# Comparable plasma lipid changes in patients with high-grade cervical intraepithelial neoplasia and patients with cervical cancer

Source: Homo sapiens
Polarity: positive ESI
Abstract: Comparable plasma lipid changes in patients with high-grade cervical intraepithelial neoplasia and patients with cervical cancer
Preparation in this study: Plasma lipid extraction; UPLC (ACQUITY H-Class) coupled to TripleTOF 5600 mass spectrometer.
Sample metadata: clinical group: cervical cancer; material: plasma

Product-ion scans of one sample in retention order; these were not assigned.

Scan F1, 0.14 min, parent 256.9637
| m/z | rel. int. |
|---|---|
| 59.0677 | 4 |
| 98.9783 | 14 |
| 196.9159 | 9 |
| 240.1523 | 18 |
| 256.9632 | 100 |

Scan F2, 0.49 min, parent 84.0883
| m/z | rel. int. |
|---|---|
| 84.0357 | 4 |
| 84.0422 | 4 |
| 84.0836 | 100 |
| 84.0862 | 46 |

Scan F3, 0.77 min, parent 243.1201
| m/z | rel. int. |
|---|---|
| 59.0630 | 8 |
| 113.0569 | 8 |
| 183.1361 | 8 |
| 187.1482 | 16 |
| 208.1688 | 8 |
| 225.1376 | 8 |
| 243.1191 | 100 |

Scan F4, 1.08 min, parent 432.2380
| m/z | rel. int. |
|---|---|
| 119.0829 | 11 |
| 135.0839 | 8 |
| 281.1406 | 8 |
| 415.2007 | 58 |
| 415.2094 | 100 |
| 415.2151 | 56 |
| 415.2266 | 30 |
| 415.2641 | 8 |
| 432.2370 | 30 |

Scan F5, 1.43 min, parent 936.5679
| m/z | rel. int. |
|---|---|
| 547.3551 | 5 |
| 933.7173 | 5 |
| 936.5560 | 72 |
| 936.5646 | 95 |
| 936.5732 | 100 |
| 936.5819 | 55 |

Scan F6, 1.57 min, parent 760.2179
| m/z | rel. int. |
|---|---|
| 760.2017 | 29 |
| 760.2095 | 21 |
| 760.2289 | 60 |
| 760.2562 | 25 |
| 760.4199 | 15 |
| 760.4354 | 50 |
| 760.4432 | 65 |
| 760.4550 | 65 |
| 760.4627 | 79 |
| 760.4705 | 100 |
| 760.4861 | 46 |
| 760.4978 | 15 |
| 760.5095 | 25 |
| 760.5524 | 15 |

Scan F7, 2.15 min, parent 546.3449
| m/z | rel. int. |
|---|---|
| 104.1120 | 4 |
| 185.0746 | 8 |
| 403.2314 | 4 |
| 440.7801 | 4 |
| 529.3708 | 13 |
| 546.3373 | 50 |
| 546.3439 | 100 |

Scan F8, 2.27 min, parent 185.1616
| m/z | rel. int. |
|---|---|
| 83.9969 | 16 |
| 84.0850 | 33 |
| 125.0281 | 16 |
| 126.0952 | 33 |
| 126.1063 | 16 |
| 141.9629 | 16 |
| 143.0491 | 16 |
| 143.0778 | 16 |
| 167.1003 | 33 |
| 170.1072 | 33 |
| 185.1591 | 84 |
| 185.1648 | 100 |

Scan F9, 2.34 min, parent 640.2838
| m/z | rel. int. |
|---|---|
| 104.1106 | 6 |
| 360.0521 | 11 |
| 537.1885 | 6 |
| 542.2993 | 11 |
| 542.3157 | 11 |
| 640.2750 | 89 |
| 640.2858 | 100 |

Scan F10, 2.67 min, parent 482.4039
| m/z | rel. int. |
|---|---|
| 133.0847 | 5 |
| 283.1745 | 10 |
| 465.3752 | 15 |
| 465.3813 | 25 |
| 465.3874 | 30 |
| 482.4017 | 95 |
| 482.4079 | 100 |

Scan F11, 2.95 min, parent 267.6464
| m/z | rel. int. |
|---|---|
| 56.9701 | 50 |
| 184.0785 | 100 |
| 195.1061 | 100 |

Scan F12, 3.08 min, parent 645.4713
| m/z | rel. int. |
|---|---|
| 178.1066 | 9 |
| 523.3445 | 18 |
| 636.9467 | 18 |
| 645.4724 | 100 |

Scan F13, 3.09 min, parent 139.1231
| m/z | rel. int. |
|---|---|
| 79.0578 | 4 |
| 83.0466 | 4 |
| 93.0767 | 4 |
| 97.0382 | 4 |
| 97.0730 | 23 |
| 97.0870 | 4 |
| 97.9912 | 14 |
| 98.0499 | 4 |
| 98.0653 | 4 |
| 110.0829 | 4 |
| 110.1140 | 4 |
| 139.1222 | 100 |

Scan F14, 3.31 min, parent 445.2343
| m/z | rel. int. |
|---|---|
| 59.0643 | 21 |
| 445.2289 | 100 |
| 445.2348 | 95 |

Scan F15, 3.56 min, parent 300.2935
| m/z | rel. int. |
|---|---|
| 89.0589 | 14 |
| 133.0862 | 14 |
| 283.1649 | 38 |
| 283.1696 | 81 |
| 283.1744 | 100 |
| 283.1791 | 71 |
| 283.1839 | 52 |
| 283.2576 | 9 |
| 300.2946 | 24 |

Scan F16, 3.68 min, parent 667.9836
| m/z | rel. int. |
|---|---|
| 133.0894 | 5 |
| 659.4675 | 11 |
| 667.9778 | 100 |
| 667.9888 | 55 |

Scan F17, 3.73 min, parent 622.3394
| m/z | rel. int. |
|---|---|
| 278.0527 | 5 |
| 393.3339 | 5 |
| 546.3463 | 5 |
| 570.0355 | 5 |
| 622.3326 | 84 |
| 622.3432 | 100 |

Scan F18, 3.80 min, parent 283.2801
| m/z | rel. int. |
|---|---|
| 59.0611 | 32 |
| 133.0881 | 65 |
| 265.2161 | 65 |
| 283.2792 | 100 |

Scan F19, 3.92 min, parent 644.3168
| m/z | rel. int. |
|---|---|
| 262.1787 | 6 |
| 546.3340 | 13 |
| 546.3538 | 33 |
| 546.3604 | 27 |
| 644.3211 | 100 |

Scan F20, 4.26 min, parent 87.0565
| m/z | rel. int. |
|---|---|
| 59.0470 | 6 |
| 59.0525 | 6 |
| 59.0568 | 6 |
| 59.0633 | 3 |
| 59.0742 | 3 |
| 72.0521 | 3 |
| 87.0570 | 100 |

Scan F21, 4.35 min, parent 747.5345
| m/z | rel. int. |
|---|---|
| 111.0931 | 5 |
| 739.5218 | 11 |
| 747.5236 | 61 |
| 747.5352 | 100 |
| 747.5430 | 61 |

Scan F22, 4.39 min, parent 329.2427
| m/z | rel. int. |
|---|---|
| 98.9810 | 31 |
| 174.9843 | 31 |
| 174.9900 | 84 |
| 176.9861 | 31 |
| 176.9918 | 31 |
| 250.9984 | 62 |
| 252.9991 | 77 |
| 329.2444 | 100 |

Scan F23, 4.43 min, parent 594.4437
| m/z | rel. int. |
|---|---|
| 585.9287 | 10 |
| 594.4411 | 100 |
| 594.4480 | 84 |

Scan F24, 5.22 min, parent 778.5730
| m/z | rel. int. |
|---|---|
| 456.8647 | 4 |
| 554.7570 | 4 |
| 566.9600 | 4 |
| 656.9376 | 4 |
| 669.4943 | 4 |
| 672.8875 | 4 |
| 674.3176 | 4 |
| 674.9708 | 4 |
| 690.9548 | 4 |
| 702.0255 | 4 |
| 716.1983 | 4 |
| 716.7883 | 4 |
| 778.5657 | 86 |
| 778.5735 | 100 |

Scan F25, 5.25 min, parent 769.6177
| m/z | rel. int. |
|---|---|
| 319.3140 | 5 |
| 513.0869 | 5 |
| 769.6099 | 100 |
| 769.6178 | 66 |

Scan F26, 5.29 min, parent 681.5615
| m/z | rel. int. |
|---|---|
| 672.9755 | 11 |
| 681.5575 | 94 |
| 681.5649 | 100 |

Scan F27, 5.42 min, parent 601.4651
| m/z | rel. int. |
|---|---|
| 89.0629 | 5 |
| 592.9119 | 10 |
| 601.4608 | 100 |
| 601.4712 | 90 |

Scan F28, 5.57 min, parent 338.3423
| m/z | rel. int. |
|---|---|
| 59.0621 | 22 |
| 59.0708 | 11 |
| 321.3072 | 11 |
| 338.3386 | 50 |
| 338.3464 | 100 |

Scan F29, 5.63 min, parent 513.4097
| m/z | rel. int. |
|---|---|
| 199.1088 | 5 |
| 199.1288 | 5 |
| 469.8605 | 5 |
| 469.9310 | 5 |
| 478.3019 | 5 |
| 491.4400 | 5 |
| 496.3446 | 5 |
| 496.3730 | 5 |
| 496.8831 | 5 |
| 503.3002 | 5 |
| 504.8577 | 11 |
| 513.4080 | 100 |

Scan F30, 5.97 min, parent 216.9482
| m/z | rel. int. |
|---|---|
| 59.0632 | 10 |
| 98.9726 | 30 |
| 158.0025 | 20 |
| 158.0060 | 30 |
| 158.0114 | 100 |
| 158.0185 | 50 |
| 199.1646 | 20 |
| 216.9459 | 30 |
